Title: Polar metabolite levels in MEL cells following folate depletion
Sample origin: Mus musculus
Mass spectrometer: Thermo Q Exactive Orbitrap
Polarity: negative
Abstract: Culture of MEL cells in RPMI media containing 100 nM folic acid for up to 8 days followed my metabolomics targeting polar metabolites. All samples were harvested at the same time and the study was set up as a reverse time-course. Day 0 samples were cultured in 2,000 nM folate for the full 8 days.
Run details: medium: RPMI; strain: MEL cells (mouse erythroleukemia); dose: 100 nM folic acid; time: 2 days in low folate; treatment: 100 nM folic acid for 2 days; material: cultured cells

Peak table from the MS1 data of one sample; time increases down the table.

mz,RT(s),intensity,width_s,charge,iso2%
347.027,814,1.1e5,22,1,-
90.972,816,3.9e5,6,-,-
298.915,816,5.0e4,57,-,-
175.032,817,3.4e4,51,-,-
110.025,819,2.7e5,21,-,-
134.865,819,8.5e4,34,-,-
136.864,819,3.5e4,36,-,-
207.013,820,2.9e4,60,-,-
132.868,822,1.3e5,36,-,-
226.997,822,1.0e5,62,-,-
279.471,822,8.9e4,15,2,-
125.900,822,7.2e4,25,-,-
238.021,822,5.4e4,49,-,-
175.017,822,4.5e4,16,-,-
253.003,822,3.9e4,46,-,-
170.083,822,2.6e4,83,-,-
123.902,823,2.2e5,34,-,-
559.951,823,3.0e4,19,-,-
306.168,823,2.8e4,21,-,-
537.980,825,4.8e4,16,-,-
153.113,826,2.0e5,19,-,-
105.936,826,8.9e4,224,-,-
244.906,826,2.9e4,51,-,-
184.968,826,2.8e4,61,-,-
255.019,826,2.6e4,79,-,-
145.099,828,1.8e5,21,1,-
122.968,829,1.6e5,107,-,-
111.009,831,3.7e5,15,-,-
209.010,832,2.7e4,16,-,-
276.933,834,4.5e4,238,-,-
220.937,834,3.9e4,52,-,-
268.965,834,3.6e4,13,-,-
125.900,835,6.2e4,21,-,-
516.968,835,6.0e4,18,-,-
228.933,835,5.6e4,54,-,-
320.897,835,3.9e4,48,-,-
90.972,837,4.1e5,21,-,-
188.940,837,1.0e5,54,-,-
222.916,837,6.7e4,52,-,-
134.048,837,5.9e4,10,-,-
204.914,837,5.9e4,54,-,-
246.931,837,3.2e4,49,-,-
114.936,837,3.0e4,13,-,-
257.925,837,3.0e4,51,-,-
180.959,838,5.0e4,49,-,-
314.887,838,3.8e4,52,-,-
162.961,838,3.2e4,54,-,-
95.980,840,2.2e5,7,-,-
538.937,840,3.6e4,36,-,-
258.922,841,8.7e4,324,-,-
210.932,841,2.9e4,52,-,-
309.173,844,3.0e4,203,-,-
208.935,846,6.8e4,52,-,-
134.047,846,6.4e4,7,-,-
228.994,847,3.8e4,54,-,-
289.021,849,4.2e5,13,1,-
90.972,849,4.0e5,20,-,-
254.016,849,3.4e5,94,-,-
95.980,849,2.4e5,7,-,-
236.954,849,3.4e4,22,-,-
301.052,850,6.1e4,37,-,-
279.070,850,3.9e4,31,-,-
251.016,852,4.9e4,38,-,-
175.017,852,3.6e4,58,-,-
233.925,852,2.6e4,50,-,-
111.009,853,3.8e5,15,-,-
110.025,853,3.0e5,33,-,-
173.096,853,9.7e4,15,-,-
251.053,853,3.1e4,31,-,-
173.094,853,2.9e4,26,-,-
235.079,855,1.4e5,35,-,-
148.034,856,3.9e4,37,-,-
373.067,856,3.2e4,26,-,-
131.072,856,2.9e4,152,-,-
118.051,856,2.7e4,173,-,-
123.902,858,1.5e5,58,-,-
112.936,858,5.4e4,153,-,-
125.900,858,4.9e4,21,-,-
293.064,858,4.0e4,29,-,-
173.029,858,3.8e4,9,-,-
246.008,858,3.5e4,10,-,-
391.169,858,3.1e4,22,-,-
232.925,859,1.7e5,43,-,-
134.048,859,5.8e4,16,-,-
385.164,859,4.4e4,18,-,-
271.082,859,4.2e4,28,-,-
347.071,859,3.4e4,25,-,-
173.165,859,3.3e4,18,-,-
485.028,859,3.0e4,26,-,-
117.020,861,3.0e5,41,1,-
105.020,861,2.4e5,47,-,-
213.085,861,1.3e5,25,-,-
178.060,861,1.1e5,28,-,-
288.968,861,1.0e5,18,2,-
695.445,861,4.8e4,13,-,-
257.087,861,4.8e4,28,-,-
239.141,861,4.6e4,240,-,-
369.187,861,4.0e4,19,-,-
578.944,861,3.7e4,16,-,-
127.999,861,3.2e4,31,-,-
